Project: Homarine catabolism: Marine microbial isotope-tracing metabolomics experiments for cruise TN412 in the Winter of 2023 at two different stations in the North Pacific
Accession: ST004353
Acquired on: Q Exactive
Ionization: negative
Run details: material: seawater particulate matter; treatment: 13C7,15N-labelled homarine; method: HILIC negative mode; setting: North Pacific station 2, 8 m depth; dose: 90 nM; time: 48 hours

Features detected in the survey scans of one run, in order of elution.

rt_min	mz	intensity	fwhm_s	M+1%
10.24	212.960	1.6e5	13	-
10.24	182.929	1.5e5	10	-
10.24	140.872	7.8e4	24	-
10.24	217.030	7.4e4	11	-
10.24	174.828	6.2e4	21	-
10.24	116.034	4.4e4	7	-
10.24	136.990	4.0e4	12	-
10.26	150.055	4.3e4	7	-
10.27	332.916	4.9e4	21	-
10.29	212.948	2.2e5	11	16
10.29	328.757	6.3e4	15	-
10.29	258.921	5.7e4	19	-
10.31	152.883	1.6e5	38	-
10.31	248.925	9.3e4	8	-
10.31	250.922	7.0e4	10	-
10.31	314.906	4.7e4	19	-
10.32	159.905	1.7e5	13	-
10.32	270.798	1.4e5	23	-
10.32	158.908	8.7e4	14	-
10.32	209.934	5.6e4	17	-
10.32	444.674	4.8e4	15	-
10.32	384.719	4.0e4	20	-
10.34	93.033	2.1e5	30	-
10.34	79.956	8.0e4	13	-
10.34	272.795	4.9e4	23	-
10.34	168.033	4.7e4	9	-
10.35	61.001	2.3e5	16	-
10.35	312.909	9.7e4	19	-
10.35	288.909	6.2e4	9	-
10.35	130.956	5.3e4	18	-
10.35	174.839	4.4e4	16	-
10.37	136.877	2.4e5	27	-
10.37	210.842	1.1e5	21	-
10.37	266.804	1.1e5	23	-
10.37	208.845	7.1e4	23	-
10.37	326.760	6.9e4	17	-
10.37	212.839	5.6e4	22	-
10.38	268.801	2.0e5	26	-
10.38	330.919	1.3e5	18	-
10.38	151.062	5.1e4	16	-
10.40	138.874	2.1e5	30	-
10.40	150.066	2.0e5	21	-
10.40	286.912	9.8e4	26	-
10.40	167.091	3.9e4	7	-
10.43	232.924	7.7e4	26	-
10.43	228.089	4.9e4	30	-
10.43	161.077	4.5e4	10	-
10.44	129.892	4.2e5	28	-
10.44	131.889	3.8e5	38	-
10.44	170.996	6.0e4	34	-
10.46	143.045	2.0e5	8	-
10.46	150.886	1.7e5	29	-
10.47	105.018	4.4e4	14	-
10.47	179.022	4.2e4	11	-
10.49	152.001	6.2e4	31	-
10.50	154.880	6.5e4	32	-
10.52	95.975	4.1e4	36	-
10.53	198.954	4.1e4	24	-
10.55	107.024	1.7e5	8	-
10.55	127.050	1.0e5	11	-
10.55	80.024	7.6e4	13	-
10.55	155.011	6.9e4	9	-
10.55	107.037	6.2e4	7	-
10.55	174.025	4.2e4	13	-
10.55	231.064	4.2e4	11	-
10.56	98.035	5.2e4	24	-
10.58	270.112	5.8e4	7	-
10.61	246.057	2.4e5	65	-
10.61	76.987	1.2e5	7	-
10.63	96.921	4.0e5	10	-
10.64	164.038	4.7e4	9	-
10.67	87.971	6.1e4	14	-
10.69	144.869	2.5e5	20	-
10.73	213.074	6.3e4	11	-
10.77	253.093	3.2e5	14	14
10.77	61.017	7.9e4	7	-
10.80	196.065	9.2e4	28	-
10.81	87.008	1.0e5	69	-
10.81	155.020	4.5e4	13	-
10.87	327.120	4.1e4	10	-
10.89	181.071	1.1e5	13	-
10.92	167.012	1.2e5	29	-
10.92	162.067	1.1e5	10	-
10.92	119.024	9.4e4	5	-
10.92	190.073	6.7e4	7	-
10.92	166.061	4.2e4	7	-
10.92	213.089	4.1e4	6	-
10.95	167.020	5.7e4	8	-
11.00	191.056	5.5e4	12	-
11.00	302.989	5.4e4	7	-
11.01	248.053	1.9e5	20	9
11.01	338.966	1.1e5	8	-
11.01	340.963	9.4e4	7	-
11.03	61.001	8.0e4	6	-
11.05	122.084	8.9e4	9	-
11.05	160.061	7.3e4	9	-
11.06	88.003	1.5e5	21	-
11.08	166.075	2.0e5	8	-
11.08	149.067	1.8e5	8	-
11.08	166.081	7.0e4	8	-
11.08	165.077	6.1e4	10	-
11.08	125.945	6.1e4	17	-
11.08	104.024	4.9e4	7	-
11.08	250.049	4.4e4	26	-
11.08	157.010	4.1e4	8	-
11.08	162.061	4.0e4	8	-
11.09	112.998	1.0e5	45	-
11.09	165.071	6.1e4	9	-
11.09	148.064	4.4e4	8	-
11.11	112.984	1.2e5	45	-
11.11	203.056	7.7e4	8	-
11.12	89.969	1.7e5	18	-
11.12	68.995	4.8e4	23	-
11.14	108.919	4.8e4	19	-
11.14	354.986	4.2e4	14	-
11.16	179.056	5.9e4	10	-
11.16	123.948	5.5e4	21	-
11.16	106.922	4.0e4	17	-
11.17	129.892	2.9e5	4	-
11.17	142.972	2.3e5	18	-
11.17	193.979	1.4e5	18	-
11.17	301.983	4.6e4	12	-
11.19	74.939	2.5e5	19	-
11.19	87.971	2.4e5	19	-
11.19	140.975	2.2e5	19	-
11.19	195.976	2.1e5	17	-
11.19	197.973	9.8e4	18	-
11.19	144.969	7.8e4	13	-
11.19	63.991	5.0e4	32	-
11.19	330.482	4.2e4	7	-
11.20	88.003	1.8e5	8	-
11.20	117.018	1.3e5	27	-
11.22	345.131	4.8e4	10	-
11.25	286.107	3.2e5	7	-
11.25	112.922	2.9e5	39	14
11.25	236.114	2.3e5	8	12
11.25	126.903	1.5e5	28	-
11.25	128.900	1.2e5	16	-
11.25	288.104	1.0e5	7	-
11.25	191.019	4.7e4	10	-
11.26	134.894	3.6e5	6	-
11.26	184.007	2.0e5	45	-
11.28	110.925	3.6e5	34	-
11.28	148.863	1.6e5	10	-
11.28	118.050	1.3e5	6	-
11.28	232.925	4.9e4	5	-
11.28	62.984	4.1e4	23	-
11.29	208.934	2.3e5	6	-
11.29	105.045	2.0e5	5	-
11.29	159.905	1.9e5	5	-
11.29	215.033	1.8e5	5	-
11.29	92.959	1.7e5	7	13
11.29	74.961	1.4e5	12	-
11.29	152.883	1.3e5	5	-
11.29	150.886	1.0e5	5	-
11.29	268.801	1.0e5	4	-
11.29	286.912	8.4e4	4	-
11.29	210.842	7.8e4	4	-
11.29	266.804	6.9e4	4	-
11.29	217.030	5.9e4	8	-
11.29	330.919	5.5e4	5	-
11.29	154.880	5.3e4	3	-
11.31	210.931	1.2e5	5	-
11.31	89.013	9.3e4	11	-
11.31	312.130	7.9e4	7	-
11.31	72.992	6.7e4	11	-
11.31	160.841	5.7e4	6	-
11.31	61.998	5.3e4	6	-
11.32	92.024	4.1e5	7	-
11.32	133.051	3.4e5	6	-
11.32	168.836	2.9e5	6	-
11.32	172.829	2.8e5	7	-
11.32	107.043	2.8e5	7	-
11.32	122.035	2.6e5	6	-
11.32	182.929	1.4e5	3	-
11.32	116.024	1.3e5	6	-
11.32	189.078	1.2e5	6	-
11.32	119.946	1.0e5	6	-
11.32	174.828	9.9e4	6	-
11.32	149.046	9.8e4	14	-
11.32	173.083	9.7e4	6	-
11.32	202.073	8.6e4	6	-
11.32	190.073	7.8e4	8	-
11.32	184.062	6.9e4	7	-
11.32	164.082	6.6e4	5	-
11.32	200.094	6.5e4	9	-
11.32	140.046	6.5e4	6	-
11.32	162.838	6.4e4	6	-
11.32	162.078	6.3e4	5	-
11.32	164.046	5.5e4	8	-
11.32	165.077	5.4e4	8	-
11.32	225.089	5.1e4	7	-
11.32	204.089	4.7e4	7	-
11.32	191.056	4.7e4	16	-
11.32	155.035	4.6e4	7	-
11.32	134.864	4.4e4	10	-
11.32	239.105	4.2e4	6	-
11.32	191.093	4.1e4	15	-
11.32	188.093	3.9e4	11	-
11.34	197.808	7.0e4	11	-
11.34	198.924	6.2e4	11	-
11.34	76.958	6.2e4	13	-
11.34	150.030	5.1e4	7	-
11.34	195.810	4.8e4	10	-
11.36	214.080	1.1e5	10	-
11.40	246.898	5.0e4	10	-
11.40	206.937	3.9e4	7	-
11.42	115.075	1.8e5	11	-
11.42	180.926	5.2e4	10	-
11.43	61.005	5.6e4	18	-
11.43	116.006	4.4e4	8	-
11.45	85.028	1.9e5	11	-
11.46	262.907	4.5e4	18	-
11.48	115.039	1.1e5	16	-
11.48	243.099	8.2e4	20	-
11.48	117.091	7.6e4	79	-
11.48	294.904	4.1e4	16	-
11.49	61.017	3.2e5	10	-
11.51	61.001	2.3e5	10	-
11.51	116.034	4.3e4	39	-
11.51	195.051	4.2e4	15	-
11.53	76.990	1.2e5	17	-
11.53	154.061	8.5e4	17	-
11.59	122.035	1.9e5	15	-
11.59	108.019	1.1e5	9	-
11.59	237.124	9.1e4	25	-
11.59	130.027	6.2e4	8	-
11.59	125.003	5.6e4	9	-
11.59	292.072	5.3e4	9	-
11.60	166.054	3.6e5	194	-
11.60	115.075	2.0e5	79	-
11.60	88.039	1.7e5	9	-
11.60	157.015	1.7e5	44	-
11.60	79.956	1.3e5	11	-
11.60	165.040	1.2e5	12	-
11.60	138.066	1.0e5	41	-
11.60	98.035	5.9e4	11	-
11.60	94.003	5.3e4	11	-
11.60	104.024	5.2e4	45	-
11.60	137.046	4.7e4	8	-
11.62	192.988	9.3e4	9	-
11.62	129.091	8.3e4	32	-
11.62	242.080	5.6e4	9	-
11.62	226.049	4.6e4	10	-
11.64	100.984	2.9e5	217	-
11.64	256.096	1.9e5	11	-
11.64	197.021	1.8e5	9	-
11.64	78.958	1.1e5	9	-
11.64	76.987	6.7e4	8	-
11.64	61.027	5.3e4	30	-
11.65	152.995	7.9e4	11	-
11.67	95.975	1.2e5	28	-
11.67	134.960	8.4e4	24	-
11.67	61.036	7.0e4	82	-
11.67	170.996	5.7e4	27	-
11.67	212.236	4.2e4	14	-
11.69	210.931	1.5e5	11	-
11.69	174.954	1.5e5	12	-
11.69	80.916	1.4e5	22	-
11.69	194.939	5.6e4	13	-
11.69	178.036	5.4e4	9	-
11.69	209.934	5.0e4	11	-
11.70	208.934	4.1e5	11	-
11.70	213.074	1.6e5	11	-
11.70	286.912	1.1e5	9	-
11.70	78.966	9.7e4	14	-
11.70	144.975	6.1e4	23	-
11.70	134.972	4.8e4	12	-
11.72	96.976	3.2e5	20	-
11.72	173.957	2.3e5	11	-
11.72	232.925	2.1e5	9	-
11.72	122.035	1.9e5	11	-
11.72	155.946	1.3e5	9	-
11.72	150.937	4.9e4	13	-
11.72	288.909	4.6e4	9	-
11.73	71.013	3.9e5	11	-
11.73	111.055	1.5e5	27	-
11.73	194.905	1.4e5	16	-
11.73	101.060	1.3e5	143	-
11.73	174.078	5.2e4	14	-
11.73	179.056	4.4e4	12	-
11.75	87.044	2.4e5	195	-
11.75	77.968	1.0e5	19	-
11.76	214.080	1.3e5	28	-
11.76	116.006	6.4e4	11	-
11.76	61.004	6.3e4	19	-
11.76	225.089	4.9e4	12	-
11.76	145.013	4.7e4	7	-
11.78	61.017	2.1e5	10	-
11.78	96.984	8.9e4	17	-
11.78	148.112	4.3e4	21	-
11.79	61.001	3.7e5	54	-
11.79	116.927	2.3e5	46	-
11.79	137.940	5.2e4	6	-
11.79	235.953	4.6e4	12	-
11.79	138.031	4.5e4	7	-
11.81	91.021	2.0e5	220	-
11.89	280.104	9.0e4	12	-
11.90	146.058	2.5e5	11	-
11.90	151.075	7.5e4	11	-
11.90	191.056	5.9e4	12	-
11.90	289.054	5.9e4	10	-
11.90	168.040	4.1e4	6	-
11.92	214.080	1.2e5	21	-
11.92	167.043	7.3e4	10	-
11.92	127.050	7.0e4	18	-
11.92	128.034	5.9e4	10	-
11.92	152.072	5.2e4	14	-
11.93	195.050	1.2e5	10	-
11.97	156.056	5.4e4	18	-
11.98	120.056	3.7e5	21	-
11.98	122.035	2.2e5	12	-
11.98	331.115	8.1e4	8	-
12.00	131.045	1.6e5	12	-
12.00	213.074	1.4e5	9	-
12.00	238.949	6.6e4	39	-
12.03	61.027	6.2e4	36	-
12.06	66.009	3.1e5	10	-
12.06	188.939	1.1e5	51	-
12.06	76.987	8.2e4	11	-
12.07	180.957	2.2e5	53	-
12.07	312.902	7.0e4	34	-
12.07	171.138	4.8e4	6	-
12.09	122.967	1.4e5	73	-
12.09	116.024	1.3e5	19	-
12.09	149.067	6.4e4	12	-
12.09	166.061	6.0e4	13	-
12.09	225.089	5.2e4	22	-
12.09	196.062	4.5e4	17	-
12.12	117.019	4.7e4	11	-
12.14	222.915	1.2e5	41	-
12.14	61.002	1.1e5	8	-
12.14	80.011	8.8e4	162	-
12.19	108.019	1.7e5	24	-
12.19	94.004	4.3e4	20	-
12.19	193.073	4.0e4	10	-
12.20	93.008	1.4e5	42	-
12.24	341.109	2.1e5	12	-
12.24	262.907	6.4e4	36	-
12.24	328.879	5.1e4	43	-
12.24	88.039	4.8e4	19	-
12.25	146.045	2.0e5	10	-
12.27	246.930	1.8e5	35	-
12.27	228.932	1.2e5	50	-
12.27	169.098	5.5e4	29	-
12.27	211.912	4.7e4	11	-
12.28	61.017	4.0e5	4	-
12.28	104.034	6.6e4	6	-
12.28	280.906	5.9e4	53	-
12.28	168.027	4.7e4	10	-
12.28	107.037	4.6e4	31	-
12.30	154.061	4.4e4	8	-
12.30	182.955	4.2e4	22	-
12.30	256.236	4.1e4	12	-
12.31	162.959	1.6e5	52	-
12.33	80.964	3.9e5	205	-
12.33	122.035	2.9e5	21	-
12.33	346.056	1.6e5	12	-
12.33	174.078	6.0e4	53	-
12.33	166.029	4.8e4	9	-
12.35	96.969	3.4e5	61	-
12.35	116.927	2.0e5	166	-
12.35	61.001	1.8e5	7	-
12.35	172.976	7.0e4	30	-
12.35	294.904	5.7e4	31	-
12.36	72.008	4.0e4	23	-
12.38	140.965	2.0e5	66	-
12.38	214.080	1.4e5	36	-
12.38	188.954	5.0e4	23	-
12.40	104.034	1.9e5	11	-
12.40	135.944	1.0e5	74	-
12.43	74.024	2.3e5	20	-
12.43	166.957	6.0e4	45	-
12.43	179.057	5.0e4	34	-
12.43	95.060	4.8e4	11	-
12.43	169.051	4.5e4	24	-
12.44	120.056	3.9e5	15	-
12.44	187.062	1.0e5	6	-
12.44	228.089	8.3e4	19	-
12.44	236.030	5.9e4	10	-
12.44	204.089	5.7e4	8	-
12.44	117.045	5.4e4	5	-
12.44	211.074	5.3e4	6	-
12.44	135.970	4.5e4	64	-
12.44	155.035	4.4e4	9	-
12.44	122.071	4.3e4	29	-
12.44	334.897	4.1e4	7	-
12.46	115.029	4.8e4	18	-
12.46	151.039	4.0e4	24	-
12.47	188.056	9.0e4	12	-
12.50	61.017	3.0e5	6	-
12.50	157.123	1.2e5	221	-
12.50	123.019	5.3e4	27	-
12.52	76.987	1.9e5	7	-
12.52	61.115	1.6e5	30	-
12.53	61.017	3.7e5	5	-
12.53	61.027	7.2e4	31	-
12.53	61.004	6.7e4	26	-
12.53	212.236	4.3e4	31	-
12.53	170.996	4.1e4	21	-
